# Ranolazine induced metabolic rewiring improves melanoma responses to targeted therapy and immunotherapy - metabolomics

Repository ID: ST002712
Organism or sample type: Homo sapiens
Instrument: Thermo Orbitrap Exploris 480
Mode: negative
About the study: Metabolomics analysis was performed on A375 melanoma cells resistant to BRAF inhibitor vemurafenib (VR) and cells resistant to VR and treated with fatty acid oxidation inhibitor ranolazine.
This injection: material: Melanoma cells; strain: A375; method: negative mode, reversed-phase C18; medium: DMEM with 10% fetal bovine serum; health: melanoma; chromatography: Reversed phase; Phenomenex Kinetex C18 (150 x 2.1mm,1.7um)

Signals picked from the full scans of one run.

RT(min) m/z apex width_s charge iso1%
3.78 210.932 7.8e4 1 - -
3.78 104.954 6.5e4 5 - -
3.78 194.906 6.3e5 1 - -
3.78 500.278 8.1e4 2 - -
3.78 809.516 7.0e4 3 - -
3.79 482.255 3.3e5 2 2 34
3.79 132.868 3.1e5 4 - -
3.79 172.958 2.2e5 3 - -
3.79 182.922 2.2e5 1 - -
3.79 102.957 2.0e5 4 - -
3.79 134.865 1.3e5 4 - -
3.79 184.919 8.4e4 3 - -
3.79 134.866 8.3e4 5 - -
3.79 180.924 5.4e5 2 - -
3.79 426.982 1.3e5 1 - -
3.79 125.900 1.3e5 6 - -
3.79 262.976 1.1e5 1 - -
3.79 134.047 8.8e4 4 - -
3.79 412.967 8.2e4 1 - -
3.79 330.964 6.9e4 1 - -
3.79 348.966 6.2e4 1 - -
3.79 481.247 5.8e4 3 - -
3.80 373.011 6.0e5 1 - -
3.80 209.004 5.5e5 1 - -
3.80 358.995 3.9e5 1 - -
3.80 276.992 3.8e5 1 - -
3.80 455.014 3.7e5 1 - -
3.80 263.097 3.7e5 1 - -
3.80 469.029 3.0e5 1 - -
3.80 129.976 2.9e5 1 - -
3.80 440.998 2.6e5 1 - -
3.80 523.001 1.8e5 1 - -
3.80 344.979 1.8e5 1 - -
3.80 234.976 1.7e5 1 - -
3.80 236.971 8.5e4 1 - -
3.80 201.113 8.3e4 5 - -
3.80 171.027 8.2e4 2 - -
3.80 235.974 8.2e4 2 - -
3.80 157.012 8.1e4 2 - -
3.80 320.997 6.9e4 1 - -
3.80 142.975 6.2e4 2 - -
3.80 201.026 5.7e4 1 - -
3.80 124.002 5.6e4 2 - -
3.81 156.991 3.1e5 2 - -
3.81 129.056 2.7e5 31 - -
3.81 168.003 1.9e5 2 - -
3.81 157.087 1.7e5 32 - -
3.81 174.002 9.6e4 2 - -
3.81 470.254 5.6e4 3 - -
3.81 403.140 5.3e4 4 - -
3.81 332.996 5.3e4 1 - -
3.81 215.129 5.0e4 5 - -
3.81 146.966 5.8e5 3 - -
3.81 118.924 1.6e5 2 - -
3.81 200.945 7.7e4 2 - -
3.81 229.145 5.9e4 2 - -
3.81 127.897 5.8e4 4 - -
3.82 89.024 6.8e5 26 - -
3.82 274.879 2.3e5 1 - -
3.82 199.897 2.0e5 1 - -
3.82 119.035 1.5e5 21 - -
3.82 197.901 1.2e5 2 - -
3.82 501.666 9.0e4 2 2 61
3.82 208.935 7.7e4 1 - -
3.82 243.160 7.3e4 1 - -
3.82 343.213 5.9e4 1 - -
3.82 462.299 5.8e4 4 - -
3.82 273.883 5.4e4 1 - -
3.82 96.960 7.0e5 2 - -
3.82 276.875 4.6e5 1 - -
3.82 123.902 3.5e5 6 - -
3.82 171.958 2.5e5 4 - -
3.82 272.883 2.4e5 1 - -
3.82 145.051 2.2e5 6 - -
3.82 176.949 1.8e5 2 - -
3.82 514.673 1.6e5 2 2 50
3.82 200.893 1.5e5 1 - -
3.82 525.665 1.1e5 2 2 36
3.82 173.956 1.0e5 3 - -
3.82 174.954 9.4e4 2 - -
3.82 125.899 9.2e4 4 - -
3.82 242.176 8.7e4 1 - -
3.82 352.856 8.1e4 1 - -
3.82 212.926 7.2e4 1 - -
3.82 178.945 6.6e4 3 - -
3.82 122.970 6.0e4 1 - -
3.82 210.930 5.7e4 2 - -
3.82 500.657 5.3e4 2 - -
3.82 106.041 3.7e5 1 - -
3.82 103.004 1.2e5 12 - -
3.82 147.947 9.7e4 5 - -
3.82 238.912 8.4e4 3 - -
3.82 236.916 7.9e4 2 - -
3.82 162.931 5.5e4 2 - -
3.83 114.936 4.3e5 10 - -
3.83 156.997 7.6e4 3 - -
3.83 205.072 6.0e4 5 - -
3.83 285.207 5.8e4 2 - -
3.83 98.972 1.8e5 4 - -
3.83 275.054 1.2e5 4 - -
